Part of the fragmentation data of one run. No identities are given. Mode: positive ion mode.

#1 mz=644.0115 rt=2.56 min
BEGIN PEAKS
(90.9474) 9
(224.9208) 7
(257.1108) 8
(258.1163) 8
(272.9442) 5
(339.0389) 6
(394.8679) 5
(602.0225) 31
(622.0454) 6
(644.0125) 100
END PEAKS

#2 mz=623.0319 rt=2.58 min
BEGIN PEAKS
(289.9324) 6
(290.9156) 4
(331.9438) 11
(351.9503) 6
(353.9484) 4
(393.9640) 18
(395.9597) 4
(413.9704) 15
(415.9659) 11
(455.9827) 14
(457.9774) 6
(475.9898) 20
(477.9848) 32
(478.9836) 4
(540.0042) 83
(541.0070) 10
(558.0149) 26
(623.0317) 100
END PEAKS

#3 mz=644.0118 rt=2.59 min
BEGIN PEAKS
(262.9103) 5
(325.2033) 7
(327.1133) 5
(347.1384) 5
(383.2057) 5
(386.8066) 6
(506.7686) 5
(533.3867) 6
(540.0115) 5
(602.0176) 21
(622.0228) 6
(644.0103) 100
END PEAKS

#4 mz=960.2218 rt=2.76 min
BEGIN PEAKS
(339.1818) 78
(340.1456) 6
(340.1864) 21
(341.2009) 42
(342.2043) 10
(343.2277) 5
(357.1966) 6
(644.0099) 100
(645.0262) 21
END PEAKS

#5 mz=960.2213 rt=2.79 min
BEGIN PEAKS
(337.1675) 6
(339.1831) 52
(340.1853) 10
(341.1989) 36
(343.2133) 4
(357.1970) 7
(644.0096) 100
(645.0185) 16
(646.0196) 4
(708.9453) 4
END PEAKS

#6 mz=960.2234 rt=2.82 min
BEGIN PEAKS
(339.1852) 44
(340.1891) 19
(341.1990) 32
(343.2020) 4
(357.1978) 11
(622.0430) 3
(644.0110) 100
(645.0148) 9
END PEAKS

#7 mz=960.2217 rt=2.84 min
BEGIN PEAKS
(337.1592) 4
(339.1828) 51
(340.1867) 7
(341.1982) 27
(343.2072) 7
(357.1973) 12
(622.0262) 8
(644.0118) 100
(645.0225) 15
END PEAKS

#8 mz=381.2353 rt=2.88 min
BEGIN PEAKS
(105.0435) 40
(119.0592) 52
(131.0614) 38
(133.0777) 40
(143.0623) 55
(145.0782) 80
(151.0529) 65
(157.0784) 38
(159.0941) 26
(161.0730) 41
(169.0816) 31
(173.0761) 100
(173.1121) 42
(177.0701) 29
(189.1078) 31
(211.0943) 31
(339.1835) 37
(381.2333) 83
END PEAKS

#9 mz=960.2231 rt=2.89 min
BEGIN PEAKS
(158.9410) 5
(339.1842) 75
(340.1900) 8
(341.1973) 38
(342.2080) 7
(357.1942) 14
(644.0102) 100
(645.0113) 19
(646.0372) 7
(801.3478) 4
(833.8223) 4
END PEAKS

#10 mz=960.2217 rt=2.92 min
BEGIN PEAKS
(158.9428) 7
(339.1837) 84
(339.2787) 5
(340.1794) 9
(340.2036) 9
(341.2014) 26
(342.2002) 8
(343.2147) 9
(357.1879) 8
(358.1943) 6
(644.0057) 100
(645.0107) 29
(749.8792) 5
END PEAKS

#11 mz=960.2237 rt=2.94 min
BEGIN PEAKS
(226.9315) 5
(339.1826) 61
(340.1889) 17
(341.1992) 31
(342.2055) 5
(357.1930) 11
(622.0404) 4
(643.9277) 5
(644.0119) 100
(644.9606) 6
(645.0145) 15
END PEAKS

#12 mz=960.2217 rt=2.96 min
BEGIN PEAKS
(158.9432) 6
(226.9339) 9
(339.1834) 48
(340.1873) 17
(341.2005) 48
(342.2053) 6
(343.2137) 11
(357.1941) 8
(358.2050) 5
(622.0253) 7
(644.0089) 100
(645.0189) 19
END PEAKS

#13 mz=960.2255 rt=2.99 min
BEGIN PEAKS
(339.1812) 63
(340.1877) 18
(341.1998) 34
(342.1998) 8
(343.2172) 9
(357.1934) 9
(480.8394) 5
(644.0118) 100
(645.0144) 17
END PEAKS

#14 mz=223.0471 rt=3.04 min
BEGIN PEAKS
(73.0162) 2
(132.9885) 2
(151.0025) 6
(162.9474) 2
(169.0128) 8
(176.9606) 2
(189.0030) 6
(190.9824) 57
(191.9848) 7
(192.9788) 4
(194.9754) 2
(196.9574) 2
(207.0147) 68
(208.0159) 7
(208.9939) 100
(209.9941) 15
(210.9930) 9
END PEAKS

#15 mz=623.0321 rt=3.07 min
BEGIN PEAKS
(269.9233) 4
(289.9310) 5
(290.9152) 4
(291.9256) 4
(331.9432) 8
(351.9515) 7
(393.9628) 17
(413.9715) 12
(415.9663) 11
(455.9826) 13
(457.9764) 5
(475.9895) 20
(477.9860) 31
(540.0043) 80
(541.0070) 9
(558.0154) 23
(623.0319) 100
END PEAKS

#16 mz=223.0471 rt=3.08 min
BEGIN PEAKS
(84.9288) 5
(91.0281) 7
(151.0034) 5
(169.0122) 6
(170.9952) 9
(176.9607) 4
(177.9369) 3
(189.0001) 5
(190.9821) 78
(191.9851) 12
(192.9770) 11
(194.9735) 6
(196.9578) 12
(207.0144) 98
(208.0150) 8
(208.9952) 100
(209.9951) 15
(210.9921) 10
END PEAKS

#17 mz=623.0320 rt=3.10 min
BEGIN PEAKS
(289.9307) 6
(331.9436) 11
(351.9503) 7
(353.9471) 4
(393.9634) 17
(395.9592) 4
(413.9709) 13
(415.9654) 12
(455.9824) 17
(457.9779) 4
(475.9902) 18
(477.9854) 35
(478.9844) 4
(540.0040) 88
(541.0073) 8
(558.0157) 28
(623.0316) 100
END PEAKS

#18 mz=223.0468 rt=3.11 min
BEGIN PEAKS
(84.9292) 9
(136.9883) 9
(140.9364) 7
(150.9998) 8
(158.9505) 8
(169.0134) 7
(176.9586) 10
(182.9386) 7
(190.9819) 94
(198.9821) 7
(207.0140) 68
(208.0136) 9
(208.9946) 100
(209.9951) 13
(210.9894) 7
(220.9322) 7
END PEAKS

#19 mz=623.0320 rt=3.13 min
BEGIN PEAKS
(289.9309) 6
(290.9167) 3
(329.9457) 4
(331.9439) 10
(351.9510) 7
(353.9482) 4
(393.9630) 20
(395.9617) 4
(413.9689) 11
(415.9666) 12
(455.9829) 15
(457.9780) 5
(475.9893) 17
(477.9844) 31
(540.0040) 81
(541.0066) 10
(558.0151) 27
(623.0319) 100
END PEAKS

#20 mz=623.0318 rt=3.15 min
BEGIN PEAKS
(269.9237) 4
(289.9305) 6
(331.9444) 10
(351.9517) 7
(393.9632) 19
(395.9573) 4
(413.9702) 13
(415.9657) 12
(455.9818) 19
(457.9799) 6
(475.9906) 21
(477.9856) 33
(478.9828) 4
(540.0034) 87
(541.0067) 10
(558.0147) 29
(623.0313) 100
END PEAKS

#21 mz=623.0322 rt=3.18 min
BEGIN PEAKS
(269.9238) 4
(289.9314) 5
(291.9262) 4
(331.9434) 9
(351.9504) 6
(393.9642) 18
(413.9706) 12
(415.9672) 10
(455.9835) 15
(457.9757) 5
(475.9898) 16
(477.9852) 32
(540.0038) 83
(541.0064) 10
(558.0162) 27
(623.0316) 100
END PEAKS

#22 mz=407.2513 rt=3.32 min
BEGIN PEAKS
(105.0431) 36
(119.0597) 34
(131.0610) 27
(135.0567) 26
(143.0618) 45
(145.0779) 77
(151.0540) 37
(157.0793) 41
(159.0956) 43
(161.0731) 28
(165.0694) 25
(169.0802) 26
(171.0961) 57
(181.0814) 33
(183.0972) 31
(195.0989) 24
(199.0932) 31
(407.2502) 100
END PEAKS

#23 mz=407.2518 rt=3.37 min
BEGIN PEAKS
(105.0423) 34
(119.0595) 44
(131.0614) 39
(133.0772) 36
(143.0620) 44
(145.0788) 68
(147.0585) 29
(151.0536) 40
(157.0793) 57
(159.0947) 65
(161.0748) 30
(169.0816) 38
(171.0961) 46
(183.0978) 32
(197.1135) 29
(199.0932) 41
(209.1153) 38
(407.2506) 100
END PEAKS

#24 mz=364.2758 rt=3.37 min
BEGIN PEAKS
(95.0571) 22
(107.0580) 29
(119.0601) 40
(121.0743) 24
(133.0772) 25
(143.0621) 34
(145.0783) 57
(147.0945) 23
(157.0790) 100
(159.0943) 78
(171.0958) 42
(173.1114) 26
(185.1127) 72
(187.1289) 53
(199.1283) 31
(201.1452) 34
(213.1466) 44
(269.2126) 23
END PEAKS

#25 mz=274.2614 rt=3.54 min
BEGIN PEAKS
(84.9286) 4
(88.0455) 7
(106.0590) 6
(118.9051) 3
(130.9767) 4
(136.9523) 5
(170.9346) 7
(194.9165) 3
(210.9246) 4
(212.2200) 3
(230.2328) 6
(256.2497) 18
(257.0613) 3
(274.2617) 100
END PEAKS

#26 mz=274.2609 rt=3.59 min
BEGIN PEAKS
(84.9286) 8
(88.0464) 11
(99.9591) 4
(102.0621) 3
(105.0462) 2
(106.0594) 6
(117.9706) 2
(132.9039) 2
(136.9478) 2
(170.9369) 2
(176.9193) 3
(188.9482) 2
(206.9571) 2
(230.2384) 2
(250.9174) 2
(256.2493) 22
(274.2606) 100
END PEAKS

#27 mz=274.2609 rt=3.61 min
BEGIN PEAKS
(84.9300) 3
(88.0453) 10
(99.9590) 9
(102.0642) 6
(106.0590) 8
(107.0596) 3
(117.9690) 3
(137.0343) 3
(152.9234) 4
(158.9046) 7
(170.9399) 3
(176.9184) 3
(188.9509) 5
(212.2208) 3
(230.2344) 3
(256.2488) 18
(257.2458) 3
(274.2611) 100
END PEAKS

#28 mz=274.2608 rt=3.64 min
BEGIN PEAKS
(58.9278) 2
(70.0337) 2
(85.0695) 3
(88.0477) 8
(97.0383) 2
(99.9576) 2
(102.0625) 2
(106.0583) 12
(136.9498) 2
(140.8952) 2
(145.0268) 2
(170.9366) 3
(176.9181) 5
(228.9406) 2
(230.2316) 3
(256.2489) 20
(257.2528) 5
(274.2610) 100
END PEAKS

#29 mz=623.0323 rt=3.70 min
BEGIN PEAKS
(125.9663) 4
(289.9318) 7
(290.9161) 4
(331.9443) 11
(351.9507) 8
(353.9478) 5
(393.9632) 20
(395.9610) 4
(413.9709) 11
(415.9669) 13
(455.9836) 16
(457.9790) 5
(475.9890) 20
(477.9853) 34
(540.0039) 86
(541.0051) 9
(558.0147) 30
(623.0316) 100
END PEAKS

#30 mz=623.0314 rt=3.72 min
BEGIN PEAKS
(269.9230) 4
(289.9319) 6
(290.9157) 4
(291.9255) 4
(331.9442) 9
(351.9521) 7
(353.9474) 5
(393.9627) 18
(413.9707) 11
(415.9666) 10
(455.9830) 16
(457.9792) 6
(475.9896) 19
(477.9858) 31
(540.0038) 84
(541.0057) 9
(558.0138) 26
(623.0314) 100
END PEAKS

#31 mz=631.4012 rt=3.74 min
BEGIN PEAKS
(121.0759) 22
(139.0927) 7
(145.0788) 8
(157.0791) 15
(165.0696) 36
(167.0847) 8
(171.0986) 30
(203.1264) 19
(207.1177) 8
(221.1150) 7
(221.1400) 27
(222.1443) 9
(284.1571) 8
(286.1825) 11
(288.9091) 7
(378.2442) 12
(539.3346) 25
(631.3964) 100
END PEAKS

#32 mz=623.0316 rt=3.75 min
BEGIN PEAKS
(289.9300) 4
(290.9150) 4
(329.9492) 4
(331.9453) 10
(351.9508) 7
(393.9646) 21
(395.9606) 4
(413.9709) 13
(415.9650) 12
(455.9832) 16
(457.9771) 5
(475.9910) 16
(477.9848) 31
(478.9848) 4
(540.0040) 88
(541.0057) 9
(558.0146) 28
(623.0320) 100
END PEAKS

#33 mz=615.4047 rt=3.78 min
BEGIN PEAKS
(121.0760) 9
(163.0901) 10
(165.0695) 17
(167.0856) 20
(169.0808) 9
(183.0966) 8
(197.1142) 11
(203.1248) 21
(221.1370) 23
(234.1466) 8
(285.1728) 10
(286.1796) 33
(287.1854) 10
(377.2406) 9
(378.2480) 13
(523.3400) 26
(524.3422) 11
(615.4045) 100
END PEAKS

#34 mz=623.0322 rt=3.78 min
BEGIN PEAKS
(289.9319) 5
(331.9443) 8
(351.9511) 6
(353.9455) 4
(393.9630) 16
(413.9702) 9
(415.9663) 10
(455.9829) 14
(457.9777) 5
(475.9898) 17
(477.9852) 28
(540.0044) 77
(541.0059) 8
(558.0146) 24
(623.0323) 100
END PEAKS

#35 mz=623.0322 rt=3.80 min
BEGIN PEAKS
(289.9304) 4
(290.9156) 4
(331.9445) 8
(351.9503) 6
(353.9471) 4
(393.9638) 17
(395.9601) 3
(413.9710) 9
(415.9658) 9
(455.9820) 16
(457.9789) 4
(475.9897) 17
(477.9847) 27
(540.0045) 79
(541.0055) 8
(558.0149) 23
(623.0321) 100
END PEAKS

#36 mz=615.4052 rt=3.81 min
BEGIN PEAKS
(151.0538) 13
(157.0791) 17
(165.0699) 8
(167.0831) 8
(169.0834) 12
(197.1134) 8
(203.1251) 21
(209.1152) 10
(219.1181) 8
(221.1362) 33
(222.1378) 8
(234.1488) 9
(286.1791) 21
(323.1911) 8
(378.2467) 14
(379.2540) 8
(523.3372) 25
(615.4031) 100
END PEAKS

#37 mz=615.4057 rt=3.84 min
BEGIN PEAKS
(119.0595) 9
(147.0956) 7
(163.0895) 9
(165.0688) 24
(167.0870) 15
(169.0793) 11
(189.1100) 11
(197.1155) 10
(203.1251) 24
(221.1388) 18
(285.1744) 8
(286.1792) 23
(299.1847) 8
(311.1909) 8
(378.2471) 10
(523.3453) 21
(524.3475) 9
(615.4041) 100
END PEAKS

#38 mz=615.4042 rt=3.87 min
BEGIN PEAKS
(119.0580) 10
(149.0739) 10
(151.0533) 10
(159.0948) 10
(165.0685) 26
(167.0830) 14
(171.0947) 14
(203.1239) 12
(221.1370) 25
(233.1364) 17
(267.1288) 10
(285.1733) 14
(286.1826) 13
(287.1847) 27
(378.2561) 16
(523.3396) 19
(524.3450) 11
(615.4041) 100
END PEAKS

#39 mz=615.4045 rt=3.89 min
BEGIN PEAKS
(121.0753) 15
(147.0597) 12
(149.0750) 10
(165.0687) 25
(167.0853) 22
(171.0969) 11
(203.1264) 13
(207.1173) 15
(221.1367) 28
(222.1392) 11
(234.1445) 10
(285.1709) 21
(286.1802) 29
(377.2390) 16
(378.2479) 19
(523.3384) 26
(524.3389) 10
(615.4058) 100
END PEAKS

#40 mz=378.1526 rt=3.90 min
BEGIN PEAKS
(93.0444) 8
(111.0537) 7
(125.0727) 15
(130.9773) 10
(153.0685) 22
(166.1024) 9
(184.1136) 9
(188.9024) 10
(189.0488) 50
(191.0500) 16
(202.0833) 16
(252.1413) 8
(312.8969) 7
(339.1827) 12
(342.1732) 100
(343.1784) 14
(344.1693) 22
(378.1523) 61
END PEAKS

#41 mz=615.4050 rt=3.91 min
BEGIN PEAKS
(121.0758) 10
(163.0896) 9
(165.0700) 23
(167.0853) 20
(169.0815) 9
(171.0958) 9
(197.1133) 11
(203.1251) 17
(221.1365) 33
(233.1367) 9
(234.1442) 9
(285.1724) 13
(286.1795) 40
(287.1848) 15
(378.2469) 14
(523.3400) 30
(524.3436) 9
(615.4042) 100
END PEAKS

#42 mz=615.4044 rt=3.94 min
BEGIN PEAKS
(121.0752) 11
(149.0735) 10
(163.0893) 10
(165.0701) 29
(167.0869) 20
(183.0974) 10
(189.1085) 11
(197.1139) 14
(203.1265) 21
(221.1365) 21
(234.1447) 13
(286.1803) 62
(287.1836) 19
(298.1797) 9
(378.2472) 12
(523.3405) 28
(524.3474) 9
(615.4036) 100
END PEAKS

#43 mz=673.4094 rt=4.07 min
BEGIN PEAKS
(200.9319) 4
(221.1369) 4
(262.9080) 4
(273.1341) 4
(274.1403) 4
(296.1565) 3
(308.1613) 4
(312.1585) 3
(373.1780) 3
(447.2594) 5
(525.0417) 3
(582.3544) 3
(599.3411) 17
(600.3441) 5
(655.3940) 23
(656.3975) 16
(657.4037) 5
(673.4115) 100
END PEAKS

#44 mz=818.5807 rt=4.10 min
BEGIN PEAKS
(114.0663) 22
(142.0629) 86
(143.0671) 9
(196.1147) 32
(227.1586) 33
(255.1557) 38
(256.1597) 5
(340.2495) 57
(341.2536) 8
(355.0632) 3
(368.2459) 3
(453.3392) 100
(454.3435) 19
(455.3541) 3
(566.4261) 83
(567.4251) 27
(568.4288) 7
(622.0267) 3
END PEAKS

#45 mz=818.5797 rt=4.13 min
BEGIN PEAKS
(114.0650) 25
(142.0626) 100
(143.0668) 16
(196.1152) 32
(227.1586) 27
(228.1630) 3
(255.1562) 30
(256.1596) 7
(340.2495) 57
(341.2504) 12
(342.2490) 3
(447.2482) 3
(453.3392) 78
(454.3405) 20
(455.3472) 3
(566.4272) 67
(567.4285) 24
(568.4296) 3
END PEAKS

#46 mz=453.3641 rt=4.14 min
BEGIN PEAKS
(173.1149) 2
(175.1263) 3
(208.1548) 3
(209.1830) 6
(210.1678) 100
(211.1725) 19
(227.1944) 26
(228.1826) 2
(279.0822) 3
(417.3364) 4
(436.3400) 5
END PEAKS

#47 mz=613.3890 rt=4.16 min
BEGIN PEAKS
(121.0761) 24
(145.0761) 9
(147.0574) 10
(149.0746) 12
(157.0802) 8
(161.0741) 10
(165.0693) 11
(167.0858) 100
(168.0896) 12
(203.1254) 16
(207.1215) 8
(221.1394) 12
(261.1340) 13
(285.1718) 7
(313.1689) 18
(314.1736) 7
(521.3252) 12
(613.3898) 58
END PEAKS

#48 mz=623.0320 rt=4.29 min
BEGIN PEAKS
(287.9362) 4
(289.9298) 6
(331.9449) 10
(351.9494) 7
(373.9551) 4
(393.9637) 17
(395.9608) 4
(413.9709) 13
(415.9669) 11
(455.9821) 15
(457.9775) 5
(475.9893) 18
(477.9852) 34
(540.0035) 84
(541.0056) 11
(558.0149) 28
(623.0316) 100
END PEAKS

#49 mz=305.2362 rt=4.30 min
BEGIN PEAKS
(81.0395) 17
(105.0429) 52
(107.0579) 17
(119.0597) 54
(127.0868) 40
(131.0605) 17
(133.0772) 23
(145.0777) 41
(147.0947) 74
(157.0791) 55
(159.0954) 73
(161.1108) 100
(162.1140) 20
(171.0981) 30
(185.1129) 39
(187.1296) 25
(201.1469) 28
(287.2236) 18
END PEAKS

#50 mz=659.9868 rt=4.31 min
BEGIN PEAKS
(324.8810) 5
(339.1867) 7
(341.1996) 28
(342.2020) 7
(345.2306) 100
(346.2335) 23
(347.2348) 5
(357.1964) 6
(396.3391) 4
(457.2212) 4
(466.8268) 5
END PEAKS

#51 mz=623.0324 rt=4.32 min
BEGIN PEAKS
(269.9228) 4
(289.9305) 5
(290.9143) 4
(291.9251) 4
(331.9448) 11
(351.9507) 8
(353.9462) 4
(393.9636) 20
(413.9705) 12
(415.9681) 11
(455.9831) 17
(457.9785) 5
(475.9901) 21
(477.9862) 33
(540.0042) 85
(541.0077) 8
(558.0154) 31
(623.0316) 100
END PEAKS

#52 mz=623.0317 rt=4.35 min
BEGIN PEAKS
(269.9235) 5
(289.9314) 5
(291.9265) 4
(331.9435) 10
(333.9402) 4
(351.9508) 6
(353.9454) 4
(393.9629) 19
(413.9695) 12
(415.9658) 11
(455.9830) 17
(457.9779) 5
(475.9897) 20
(477.9856) 34
(540.0037) 89
(541.0073) 11
(558.0148) 26
(623.0314) 100
END PEAKS

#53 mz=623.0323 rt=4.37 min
BEGIN PEAKS
(289.9302) 6
(331.9436) 10
(333.9402) 4
(351.9518) 7
(353.9475) 4
(393.9629) 19
(413.9708) 12
(415.9663) 10
(455.9830) 16
(457.9791) 5
(475.9893) 18
(477.9852) 34
(478.9835) 4
(540.0041) 78
(541.0070) 10
(558.0158) 28
(623.0320) 100
END PEAKS

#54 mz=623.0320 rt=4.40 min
BEGIN PEAKS
(331.9449) 7
(351.9495) 6
(393.9628) 15
(413.9702) 9
(415.9674) 10
(455.9822) 13
(457.9807) 3
(475.9893) 15
(477.9853) 28
(540.0040) 77
(541.0069) 8
(558.0159) 24
(623.0317) 100
END PEAKS

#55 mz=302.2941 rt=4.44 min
BEGIN PEAKS
(88.0467) 5
(106.0591) 8
(119.0600) 3
(131.0602) 6
(145.0795) 8
(175.0841) 3
(248.9246) 3
(258.2646) 3
(284.2867) 15
(302.2935) 100
END PEAKS

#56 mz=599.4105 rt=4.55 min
BEGIN PEAKS
(121.0749) 18
(133.0773) 18
(143.0624) 17
(145.0781) 19
(151.0529) 16
(157.0799) 26
(159.0952) 19
(165.0698) 37
(167.0860) 15
(169.0817) 16
(183.0972) 20
(203.1255) 34
(221.1366) 54
(233.1372) 47
(281.1766) 16
(507.3433) 92
(508.3473) 30
(599.4092) 100
END PEAKS

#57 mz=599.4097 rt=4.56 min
BEGIN PEAKS
(121.0758) 38
(133.0766) 21
(145.0787) 24
(157.0790) 29
(159.0953) 27
(165.0699) 54
(167.0858) 29
(171.0966) 25
(183.0977) 24
(197.1134) 21
(203.1252) 50
(207.1195) 21
(209.1151) 21
(221.1373) 79
(233.1381) 74
(507.3434) 92
(508.3470) 35
(599.4086) 100
END PEAKS

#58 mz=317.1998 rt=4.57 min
BEGIN PEAKS
(105.0422) 6
(107.0611) 8
(119.0589) 8
(131.0594) 5
(133.0754) 8
(157.0806) 5
(159.0965) 8
(161.0767) 9
(161.1108) 5
(173.1107) 5
(177.0699) 5
(207.0149) 31
(223.0464) 19
(225.0266) 100
(226.0282) 27
(227.0247) 12
(283.0191) 5
(299.0508) 14
END PEAKS

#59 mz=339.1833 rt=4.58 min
BEGIN PEAKS
(117.9707) 4
(119.0603) 4
(120.0621) 5
(148.9914) 4
(150.9823) 6
(165.0711) 6
(167.0780) 4
(168.9987) 5
(175.0910) 4
(262.9867) 5
(319.2200) 13
(320.2215) 7
(337.0728) 7
(337.2272) 100
(339.1815) 6
END PEAKS

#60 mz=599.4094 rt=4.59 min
BEGIN PEAKS
(119.0596) 22
(121.0753) 30
(133.0765) 22
(143.0619) 21
(145.0779) 31
(157.0797) 30
(165.0697) 44
(167.0858) 30
(171.0962) 33
(173.1115) 21
(189.1079) 21
(203.1257) 44
(207.1180) 21
(221.1362) 71
(233.1390) 75
(507.3432) 99
(508.3464) 33
(599.4086) 100
END PEAKS

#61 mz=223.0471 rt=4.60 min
BEGIN PEAKS
(73.0152) 9
(84.9298) 26
(120.9264) 8
(140.9348) 13
(149.0162) 8
(170.9400) 9
(180.9581) 7
(190.9815) 80
(191.9811) 8
(192.9783) 10
(196.9566) 14
(207.0133) 77
(208.0142) 11
(208.9953) 100
(209.9971) 8
(210.9846) 7
(214.9652) 11
END PEAKS

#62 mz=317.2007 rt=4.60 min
BEGIN PEAKS
(119.0598) 12
(121.0757) 10
(133.0773) 18
(143.0656) 10
(145.0780) 13
(147.0549) 12
(147.0939) 14
(161.0748) 16
(161.1129) 14
(171.0986) 10
(173.1116) 17
(177.0718) 13
(183.0972) 12
(197.1149) 15
(207.0152) 30
(223.0466) 12
(225.0270) 100
(226.0281) 29
END PEAKS

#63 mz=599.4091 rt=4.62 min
BEGIN PEAKS
(107.0582) 24
(119.0597) 23
(121.0752) 31
(145.0784) 23
(151.0527) 23
(157.0808) 36
(161.0747) 23
(165.0708) 57
(167.0849) 24
(171.0960) 27
(189.1084) 28
(203.1251) 59
(221.1359) 71
(233.1376) 65
(281.1769) 28
(507.3442) 97
(508.3452) 41
(599.4095) 100
END PEAKS

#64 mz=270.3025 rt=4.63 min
BEGIN PEAKS
(98.9577) 1
(102.0997) 2
(132.9053) 1
(147.0563) 1
(148.9868) 1
(158.9122) 1
(184.1875) 4
(185.1917) 1
(186.2019) 28
(187.2062) 3
(188.8980) 1
(226.2377) 1
(270.3021) 100
END PEAKS

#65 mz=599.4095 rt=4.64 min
BEGIN PEAKS
(121.0751) 27
(143.0630) 18
(145.0785) 28
(157.0794) 21
(159.0950) 18
(165.0694) 53
(167.0860) 19
(171.0965) 36
(183.0966) 18
(197.1146) 19
(203.1243) 45
(209.1170) 18
(221.1368) 55
(233.1374) 59
(281.1781) 20
(507.3432) 81
(508.3458) 27
(599.4095) 100
END PEAKS

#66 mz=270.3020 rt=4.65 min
BEGIN PEAKS
(100.0817) 1
(102.1012) 4
(184.1860) 4
(186.2027) 29
(187.2068) 4
(226.2348) 1
(254.2309) 1
(270.3023) 100
END PEAKS

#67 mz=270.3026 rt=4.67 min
BEGIN PEAKS
(102.0995) 3
(114.1017) 1
(133.0816) 1
(157.0807) 1
(184.1861) 3
(186.2024) 32
(187.2048) 3
(270.3023) 100
END PEAKS

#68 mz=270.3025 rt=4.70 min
BEGIN PEAKS
(97.9653) 2
(102.0998) 8
(105.0425) 1
(130.9783) 2
(131.9468) 1
(134.9817) 1
(168.9158) 1
(172.0580) 1
(184.1850) 3
(186.2013) 36
(187.2063) 3
(194.9265) 1
(270.3023) 100
END PEAKS

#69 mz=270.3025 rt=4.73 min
BEGIN PEAKS
(102.0990) 7
(105.0422) 2
(119.0590) 2
(131.0587) 2
(132.9052) 2
(133.0769) 2
(145.0763) 1
(159.0972) 1
(178.9138) 2
(184.1867) 4
(186.2021) 26
(187.2055) 5
(212.9659) 2
(270.3027) 100
END PEAKS

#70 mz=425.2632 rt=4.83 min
BEGIN PEAKS
(105.0428) 25
(107.0581) 9
(109.0741) 100
(110.0781) 12
(119.0591) 27
(133.0401) 8
(135.0564) 17
(137.0723) 19
(143.0626) 13
(145.0775) 19
(147.0551) 9
(157.0806) 12
(159.0586) 30
(171.0954) 9
(179.0643) 11
(227.1226) 10
(255.1221) 8
(367.1776) 8
END PEAKS

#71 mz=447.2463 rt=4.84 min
BEGIN PEAKS
(164.9057) 6
(178.0434) 6
(214.9012) 6
(291.1483) 6
(293.1365) 21
(294.1428) 5
(370.2152) 5
(444.2760) 7
(445.3350) 100
(447.2437) 86
END PEAKS

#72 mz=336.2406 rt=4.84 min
BEGIN PEAKS
(98.9485) 6
(123.0942) 4
(130.9754) 4
(133.0786) 3
(138.0779) 4
(145.0813) 3
(172.0986) 4
(197.1159) 3
(198.9241) 4
(215.1212) 8
(216.1289) 4
(221.1353) 5
(252.1070) 11
(253.1011) 24
(254.1074) 7
(336.2414) 100
END PEAKS

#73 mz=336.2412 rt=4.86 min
BEGIN PEAKS
(115.9791) 2
(119.0600) 5
(129.0461) 2
(130.9764) 4
(134.8981) 2
(143.0634) 2
(148.9936) 2
(157.0817) 2
(215.1222) 9
(216.1279) 13
(252.1107) 14
(253.1024) 26
(254.1057) 9
(263.1543) 2
(276.8769) 3
(318.2305) 7
(319.2415) 3
(336.2403) 100
END PEAKS

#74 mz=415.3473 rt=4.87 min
BEGIN PEAKS
(70.0344) 8
(83.0562) 5
(91.0218) 4
(115.0603) 100
(116.0447) 33
(133.0776) 5
(135.0947) 7
(158.0611) 6
(224.9275) 4
(319.1751) 4
(333.3190) 4
(336.2396) 5
(338.8705) 4
(375.2044) 4
(379.3218) 11
(380.3038) 5
(397.3377) 5
(398.3188) 8
END PEAKS

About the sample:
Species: Cyanobacteria
Mass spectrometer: maXis
Method: C18 reversed phase, ESI, maXis Q-TOF
Data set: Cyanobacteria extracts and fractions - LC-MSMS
